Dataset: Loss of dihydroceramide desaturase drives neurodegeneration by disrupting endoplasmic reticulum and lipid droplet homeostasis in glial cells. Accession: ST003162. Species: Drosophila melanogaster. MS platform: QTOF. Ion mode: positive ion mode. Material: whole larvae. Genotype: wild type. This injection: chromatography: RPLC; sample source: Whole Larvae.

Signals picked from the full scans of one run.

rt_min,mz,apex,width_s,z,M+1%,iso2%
0.59,930.774,9.0e3,1,1,75,-
0.59,932.789,7.9e3,1,1,56,-
0.59,904.759,7.3e3,1,1,67,-
0.59,946.771,6.7e3,9,1,50,-
0.59,340.394,6.5e3,1,1,32,-
0.59,909.714,6.2e3,1,1,62,-
0.59,937.743,6.1e3,1,1,66,-
0.59,935.730,6.0e3,2,1,87,-
0.59,911.728,5.5e3,1,1,51,-
0.59,906.770,5.4e3,1,1,79,-
0.59,944.753,5.0e3,1,1,81,-
0.59,960.750,4.6e3,1,1,71,77
0.59,951.721,4.4e3,1,1,57,-
0.59,958.739,4.3e3,1,1,64,-
0.59,928.751,4.1e3,1,1,77,-
0.59,933.717,4.0e3,1,1,88,-
0.59,965.701,3.9e3,1,1,53,-
0.59,925.707,3.8e3,2,-,-,-
0.59,949.706,3.8e3,2,1,68,-
0.59,921.749,3.6e3,1,1,82,-
0.59,916.792,3.5e3,1,1,84,-
0.59,953.733,3.5e3,2,1,52,-
0.59,963.687,3.4e3,1,1,63,-
0.59,923.694,3.3e3,1,-,-,-
0.59,948.783,3.3e3,1,1,58,-
0.59,932.716,3.3e3,1,-,-,-
0.59,895.733,3.2e3,1,-,-,-
0.59,919.737,3.0e3,1,1,91,-
0.59,918.804,3.0e3,2,1,63,-
0.59,897.748,2.8e3,2,-,-,-
0.59,927.723,2.8e3,2,-,-,-
0.59,967.715,2.8e3,2,-,-,-
0.59,988.849,2.6e3,2,-,-,-
0.59,955.748,2.6e3,1,-,-,-
0.59,135.084,2.6e3,26,-,-,-
0.59,902.810,2.6e3,7,1,56,-
0.59,942.735,2.6e3,1,1,86,-
0.59,175.120,2.5e3,2,-,-,-
0.59,878.741,2.4e3,2,1,66,-
0.59,1014.864,2.4e3,2,1,66,-
0.59,957.778,2.4e3,2,-,-,-
0.59,907.700,2.3e3,2,-,-,-
0.59,902.740,2.3e3,2,-,-,-
0.59,792.663,2.3e3,1,-,-,-
0.59,903.744,2.3e3,1,-,-,-
0.59,937.675,2.2e3,1,-,-,-
0.59,106.013,2.2e3,4,-,-,-
0.59,876.791,2.2e3,2,-,-,-
0.59,274.274,2.1e3,27,-,-,-
0.59,939.687,2.1e3,2,-,-,-
0.59,926.726,2.1e3,1,-,-,-
0.59,787.602,2.1e3,2,-,-,-
0.59,284.332,2.1e3,1,-,-,-
0.59,969.735,2.0e3,1,1,63,-
0.59,893.720,2.0e3,2,1,74,-
0.59,808.662,2.0e3,2,-,-,-
0.59,766.655,1.9e3,1,-,-,-
0.59,990.860,1.9e3,2,-,-,-
0.59,947.696,1.8e3,1,-,-,-
0.59,941.712,1.8e3,1,-,-,-
0.59,312.363,1.8e3,1,-,-,-
0.59,915.771,1.8e3,1,-,-,-
0.59,813.607,1.8e3,2,-,-,-
0.59,1000.859,1.8e3,2,-,-,-
0.59,976.747,1.7e3,1,-,-,-
0.59,827.595,1.6e3,2,-,-,-
0.59,985.739,1.6e3,1,-,-,-
0.59,888.752,1.6e3,1,-,-,-
0.59,981.692,1.6e3,2,-,-,-
0.59,155.107,1.6e3,3,-,-,-
0.59,382.405,1.6e3,2,-,-,-
0.59,797.621,1.6e3,2,-,-,-
0.59,883.700,1.5e3,2,-,-,-
0.59,841.579,1.5e3,2,-,-,-
0.59,825.590,1.4e3,2,-,-,-
0.59,1012.847,1.4e3,2,-,-,-
0.59,1030.851,1.4e3,2,-,-,-
0.59,136.062,1.3e3,7,-,-,-
0.60,229.097,4.3e3,5,-,-,-
0.60,242.118,2.6e3,8,-,-,-
0.60,156.077,2.5e3,9,-,-,-
0.60,440.862,2.0e3,27,-,-,-
0.60,110.070,2.0e3,8,-,-,-
0.60,638.807,1.4e3,16,-,-,-
0.61,228.090,3.4e3,8,-,-,-
0.61,200.070,2.1e3,3,-,-,-
0.61,108.044,1.9e3,6,-,-,-
0.62,418.880,3.8e3,30,-,-,-
0.63,616.825,2.3e3,27,-,-,-
0.63,155.129,3.6e3,27,-,-,-
0.64,317.242,1.5e3,23,-,-,-
0.64,136.112,1.4e3,24,-,-,-
0.65,122.096,2.2e3,25,-,-,-
0.65,113.070,1.4e3,7,-,-,-
0.66,396.899,6.4e3,39,-,-,-
0.67,792.788,2.2e3,27,-,-,-
0.67,123.090,1.9e3,25,-,-,-
0.68,220.935,5.7e3,38,-,-,-
0.68,968.752,2.2e3,25,-,-,-
0.68,114.091,1.9e3,23,-,-,-
0.68,770.807,3.7e3,30,-,-,-
0.68,139.123,1.6e3,24,-,-,-
0.68,57.070,1.5e3,7,-,-,-
0.69,594.843,3.9e3,37,-,-,-
0.70,225.209,2.8e3,25,-,-,-
0.70,138.092,1.9e3,26,-,-,-
0.70,85.910,1.7e3,26,-,-,-
0.70,93.037,1.5e3,14,-,-,-
0.71,60.081,7.6e3,31,-,-,-
0.72,117.147,9.1e3,36,-,-,-
0.74,1100.753,2.0e3,24,-,-,-
0.75,104.135,5.9e3,30,-,-,-
0.75,748.825,4.7e3,37,-,-,-
0.75,439.213,2.5e3,24,1,17,-
0.75,397.378,2.1e3,25,-,-,-
0.75,88.086,2.1e3,14,-,-,-
0.76,266.244,3.5e3,24,-,-,-
0.77,1144.716,1.6e3,25,-,-,-
0.78,113.080,1.4e3,14,-,-,-
0.78,434.848,1.5e3,26,-,-,-
0.79,97.076,2.8e3,27,-,-,-
0.79,332.331,1.4e3,24,-,-,-
0.80,85.101,8.7e3,27,-,-,-
0.80,105.954,6.1e3,27,-,-,-
0.80,100.112,4.5e3,44,-,-,-
0.80,341.226,1.8e3,23,1,30,-
0.80,1298.698,1.5e3,24,-,-,-
0.81,83.911,5.0e3,44,-,-,-
0.81,726.844,3.7e3,30,-,-,-
0.81,85.076,2.5e3,26,-,-,-
0.81,214.920,1.4e3,25,-,-,-
0.81,356.245,1.4e3,19,-,-,-
0.82,786.775,1.5e3,24,-,-,-
0.84,127.073,4.6e3,26,-,-,-
0.84,437.097,1.8e3,18,-,-,-
0.86,395.256,3.6e3,23,-,-,-
0.86,86.098,2.8e3,29,-,-,-
0.86,610.811,1.4e3,25,-,-,-
0.86,85.051,1.4e3,26,-,-,-
0.87,125.107,2.2e3,26,-,-,-
0.87,412.866,1.9e3,26,-,-,-
0.88,369.257,9.3e3,23,-,-,-
0.88,142.118,1.9e3,25,-,-,-
0.88,374.917,8.1e3,37,-,-,-
0.89,242.917,3.0e3,27,-,-,-
0.89,588.830,2.1e3,26,-,-,-
0.90,370.261,2.5e3,23,-,-,-
0.90,504.353,1.8e3,26,-,-,-
0.91,84.960,2.0e3,26,-,-,-
0.92,550.880,8.4e3,38,-,-,-
0.92,329.243,1.5e3,23,-,-,-
0.93,343.258,2.5e3,22,-,-,-
0.93,144.982,2.0e3,25,-,-,-
0.93,153.139,1.6e3,26,-,-,-
0.94,453.229,3.2e3,23,-,-,-
0.95,368.261,2.5e3,23,-,-,-
0.95,436.092,1.7e3,16,-,-,-
0.96,572.862,6.6e3,38,-,-,-
0.96,131.962,1.6e3,24,-,-,-
0.96,90.935,1.4e3,7,-,-,-
0.97,239.225,6.1e3,25,-,-,-
0.97,381.241,2.6e3,23,-,-,-
0.97,354.245,1.8e3,22,-,-,-
0.97,355.241,7.0e3,23,-,-,-
0.97,241.222,2.7e3,24,-,-,-
1.01,528.899,3.3e3,30,-,-,-
1.01,868.638,2.1e3,3,-,-,-
1.01,390.883,1.6e3,26,-,-,-
1.01,764.793,1.3e3,25,-,-,-
1.02,1388.509,2.8e3,3,-,-,-
1.02,1364.697,2.2e3,2,-,-,-
1.02,1260.284,1.0e4,8,-,-,-
1.02,1136.126,7.1e3,6,-,-,-
1.02,1386.211,6.7e3,12,2,118,-
1.02,1135.818,6.4e3,6,-,-,-
1.02,1386.905,6.3e3,5,-,-,-
1.02,1260.190,6.3e3,10,-,-,-
1.02,1540.229,4.3e3,8,-,-,-
1.02,1261.095,3.4e3,5,1,111,-
1.02,1540.675,3.3e3,5,-,-,-
1.02,1155.838,2.9e3,4,-,-,-
1.02,1388.806,2.5e3,3,-,-,-
1.02,869.979,2.5e3,4,-,-,-
1.02,1263.002,2.3e3,2,-,-,-
1.02,923.605,2.2e3,2,-,-,-
1.02,170.118,2.1e3,16,-,-,-
1.02,1364.801,1.7e3,2,-,-,-
1.03,1260.824,9.7e3,7,-,-,-
1.03,983.308,8.7e3,4,3,112,-
1.03,1134.582,8.1e3,7,-,-,-
1.03,1135.891,7.3e3,6,-,-,-
1.03,1136.283,6.8e3,9,1,102,-
1.03,1260.914,6.7e3,6,-,-,-
1.03,984.842,6.5e3,6,1,74,-
1.03,1386.809,6.3e3,8,-,-,-
1.03,1137.432,6.0e3,7,-,-,-
1.03,922.286,5.9e3,6,-,-,-
1.03,1262.642,5.6e3,7,-,-,-
1.03,1262.551,5.4e3,9,-,-,-
1.03,1134.356,5.4e3,4,-,-,-
1.03,1136.356,5.1e3,5,1,113,93
1.03,1261.019,5.0e3,17,-,-,-
1.03,1540.566,4.7e3,7,-,-,-
1.03,1386.108,4.7e3,4,2,206,-
1.03,1540.341,4.3e3,9,-,-,-
1.03,1262.731,4.1e3,7,-,-,-
1.03,1155.507,4.1e3,5,-,-,-
1.03,985.171,3.5e3,3,-,-,-
1.03,1155.755,3.5e3,3,-,-,-
1.03,1055.542,3.1e3,5,-,-,-
1.03,823.092,2.8e3,4,-,-,-
1.03,1155.257,2.6e3,2,3,174,-
1.03,782.189,2.5e3,3,-,-,-
1.03,1276.458,1.8e3,2,-,-,-
1.04,1386.309,9.4e3,6,-,-,-
1.04,1055.043,9.3e3,5,1,70,-
1.04,1054.973,8.7e3,6,1,67,-
1.04,1134.740,8.6e3,5,-,-,-
1.04,1134.662,8.5e3,5,1,61,-
1.04,1134.505,7.9e3,5,-,-,-
1.04,983.702,7.4e3,5,1,94,56
1.04,922.223,6.8e3,6,-,-,-
1.04,984.906,6.7e3,3,1,77,-
1.04,1134.432,6.6e3,7,-,-,-
1.04,1137.663,6.1e3,5,-,-,-
1.04,1056.262,6.1e3,6,1,56,-
1.04,1262.373,5.7e3,7,-,-,-
1.04,1134.890,5.6e3,6,-,-,-
1.04,1262.460,5.2e3,7,-,-,-
1.04,1056.402,5.1e3,6,-,-,-
1.04,983.840,5.0e3,5,-,-,-
1.04,1056.611,4.8e3,3,-,-,-
1.04,1229.131,4.8e3,6,-,-,-
1.04,1138.508,4.7e3,3,-,-,-
1.04,984.644,4.6e3,6,3,134,-
1.04,1053.325,4.5e3,7,2,205,-
1.04,922.351,4.4e3,5,-,-,-
1.04,1155.676,4.3e3,5,-,-,-
1.04,867.923,4.3e3,4,-,-,-
1.04,1056.540,4.2e3,4,-,-,-
1.04,1138.967,3.8e3,5,-,-,-
1.04,1232.215,3.7e3,4,-,-,-
1.04,1136.504,3.7e3,5,-,-,-
1.04,1262.186,3.7e3,8,-,-,-
1.04,1155.423,3.6e3,4,-,-,-
1.04,868.036,3.6e3,4,-,-,-
1.04,1231.049,3.5e3,2,1,104,-
1.04,1262.825,3.4e3,6,-,-,-
1.04,1231.969,3.4e3,5,3,113,-
1.04,1262.914,3.3e3,5,-,-,-
1.04,1240.455,3.3e3,3,-,-,-
1.04,922.415,2.9e3,4,-,-,-
1.04,1229.385,2.8e3,4,-,-,-
1.04,1139.197,2.8e3,2,-,-,-
1.04,1139.661,2.7e3,2,-,-,-
1.04,1388.408,2.6e3,3,-,-,-
1.04,823.247,2.5e3,4,-,-,-
1.05,1053.472,9.0e3,7,2,85,-
1.05,1055.116,8.6e3,6,1,83,-
1.05,983.709,7.9e3,4,1,87,52
1.05,1134.816,7.6e3,6,-,-,-
1.05,1135.972,7.4e3,7,1,49,41
1.05,1054.831,7.4e3,5,2,76,-
1.05,922.163,7.2e3,5,-,-,-
1.05,983.773,6.8e3,6,1,86,58
1.05,1137.587,6.2e3,6,1,73,-
1.05,1055.472,4.7e3,6,2,125,-
1.05,1137.742,4.6e3,6,1,88,-
1.05,1242.728,4.5e3,7,-,-,-
1.05,1262.281,4.4e3,7,-,-,-
1.05,985.044,4.4e3,4,1,82,-
1.05,924.789,4.2e3,32,-,-,-
1.05,985.978,4.1e3,5,-,-,-
1.05,1228.968,3.6e3,4,-,-,-
1.05,1240.640,3.6e3,6,-,-,-
1.05,1240.725,3.5e3,6,-,-,-
1.05,1229.300,3.2e3,4,-,-,-
1.05,986.240,3.1e3,3,-,-,-
1.05,1017.145,3.1e3,3,-,-,-
1.05,1240.815,2.9e3,5,-,-,-
1.05,1343.969,2.8e3,2,-,-,-
1.05,1232.382,2.7e3,3,-,-,-
1.05,1232.549,2.6e3,2,-,-,-
1.05,1540.119,2.5e3,4,3,163,-
1.05,1540.896,2.5e3,4,-,-,-
1.05,924.417,2.1e3,2,-,-,-
1.06,1118.456,1.0e4,7,-,-,-
1.06,922.100,8.7e3,5,-,-,-
1.06,1055.187,7.8e3,6,1,84,41
1.06,1242.179,7.6e3,12,-,-,-
1.06,932.048,5.9e3,9,-,-,-
1.06,1242.059,5.6e3,10,-,-,-
1.06,1134.970,5.6e3,6,-,-,-
1.06,1054.040,5.4e3,6,-,-,-
1.06,985.106,5.0e3,5,-,-,-
1.06,1136.436,5.0e3,11,-,-,-
1.06,1018.692,4.3e3,10,-,-,-
1.06,1229.051,4.3e3,5,-,-,-
1.06,1057.342,4.3e3,5,-,-,-
1.06,1231.801,4.3e3,4,3,111,-
1.06,1260.094,4.2e3,6,-,-,-
1.06,1018.783,4.1e3,11,-,-,-
1.06,1135.050,4.0e3,5,-,-,-
1.06,1018.978,3.9e3,7,-,-,-
1.06,1054.107,3.8e3,3,-,-,-
1.06,931.799,3.8e3,7,3,126,-
1.06,1138.043,3.6e3,4,1,86,-
1.06,1247.375,3.6e3,6,-,-,-
1.06,1247.278,3.3e3,6,-,-,-
1.06,1244.965,3.2e3,6,-,-,-
1.06,1139.265,3.1e3,3,-,-,-
1.06,1228.885,3.0e3,4,3,144,-
1.06,1342.513,2.9e3,5,-,-,-
1.06,1342.686,2.9e3,4,-,-,-
1.06,1343.867,2.6e3,3,-,-,-
1.06,1246.826,2.5e3,4,-,-,-
1.07,1136.048,7.8e3,6,-,-,-
1.07,1136.198,7.5e3,6,1,86,39
1.07,1242.284,7.4e3,10,-,-,-
1.07,1055.255,6.6e3,5,-,-,-
1.07,1137.506,6.3e3,6,-,-,-
1.07,1055.400,5.0e3,7,-,-,-
1.07,1117.754,4.7e3,8,1,81,-
1.07,1018.145,4.2e3,11,-,-,-
1.07,1057.401,4.2e3,4,-,-,-
1.07,931.883,4.2e3,10,-,-,-
1.07,1230.303,4.1e3,6,3,241,-
1.07,1120.780,3.9e3,5,-,-,-
1.07,1120.674,3.9e3,6,-,-,-
1.07,1137.818,3.6e3,5,1,108,-
1.07,1342.420,3.6e3,3,-,-,-
1.07,1244.846,3.3e3,5,-,-,-
1.07,1137.891,3.3e3,3,-,-,-
1.07,1123.486,3.2e3,4,-,-,-
1.07,923.655,2.7e3,5,-,-,-
1.07,1343.787,2.6e3,3,-,-,-
1.07,158.961,9.8e3,40,-,-,-
1.07,1016.324,7.7e3,10,-,-,-
1.07,1242.509,7.1e3,8,-,-,-
1.07,1230.544,6.7e3,8,-,-,-
1.07,1059.256,6.3e3,7,-,-,-
1.07,1017.052,6.2e3,10,1,69,-
1.07,1053.401,5.5e3,8,2,143,-
1.07,1057.550,5.4e3,7,-,-,-
1.07,1135.743,5.3e3,6,-,-,-
1.07,1120.574,4.9e3,8,-,-,-
1.07,1018.599,4.8e3,7,-,-,-
1.07,1233.753,4.8e3,7,3,183,-
1.07,1018.415,4.7e3,10,-,-,-
1.07,1120.262,4.7e3,11,-,-,-
1.07,1018.237,4.5e3,13,-,-,-
1.07,1231.890,4.4e3,6,-,-,-
1.07,1057.961,3.5e3,7,1,94,-
1.07,983.977,3.5e3,4,-,-,-
1.07,1244.624,3.4e3,4,-,-,-
1.07,1123.787,3.3e3,4,-,-,-
1.07,1164.684,3.1e3,3,2,166,-
1.07,1233.545,3.1e3,5,3,190,-
1.07,1058.049,3.0e3,3,-,-,-
1.07,1136.892,2.8e3,3,-,-,-
1.07,1245.201,2.8e3,3,-,-,-
1.07,1123.886,2.8e3,2,-,-,-
1.07,1397.696,2.8e3,3,-,-,-
1.08,1110.681,8.9e3,6,2,70,-
1.08,1016.960,8.4e3,8,-,-,-
1.08,1327.922,7.7e3,8,-,-,-
1.08,1118.557,7.4e3,10,-,-,-
1.08,1033.053,6.4e3,8,3,113,-
1.08,1009.804,5.5e3,8,-,-,-
1.08,1059.051,5.4e3,5,2,83,-
1.08,923.478,5.2e3,8,-,-,-
1.08,1118.658,5.0e3,10,-,-,-
1.08,1010.072,5.0e3,7,-,-,-
1.08,1242.618,4.9e3,11,-,-,-
1.08,1327.782,4.9e3,7,1,110,-
1.08,1057.849,4.9e3,5,-,-,-
1.08,1161.807,4.7e3,13,-,-,-
1.08,1174.838,4.7e3,5,3,146,-
1.08,1119.859,4.4e3,7,2,93,-
1.08,1321.819,4.3e3,4,-,-,-
1.08,1018.883,4.0e3,3,-,-,-
1.08,1007.437,4.0e3,4,-,-,-
1.08,925.734,4.0e3,3,-,-,-
1.08,1120.056,3.8e3,13,-,-,-
1.08,1549.575,3.8e3,5,-,-,-
1.08,1016.234,3.8e3,6,-,-,-
1.08,1331.639,3.7e3,2,-,-,-
1.08,1119.959,3.7e3,7,2,148,-
1.08,1247.183,3.6e3,6,-,-,-
1.08,1326.813,3.4e3,3,-,-,-
1.08,1179.171,3.4e3,4,-,-,-
1.08,923.406,3.4e3,7,-,-,-
1.08,1244.509,3.0e3,6,-,-,-
1.08,1397.318,2.9e3,5,-,-,-
1.08,1007.529,2.8e3,3,-,-,-
1.08,1344.054,2.8e3,5,-,-,-
1.08,1334.343,2.8e3,3,-,-,-
1.08,1231.640,2.7e3,3,-,-,-
1.09,1177.061,7.8e3,6,-,-,-
1.09,1230.756,7.6e3,5,-,-,-
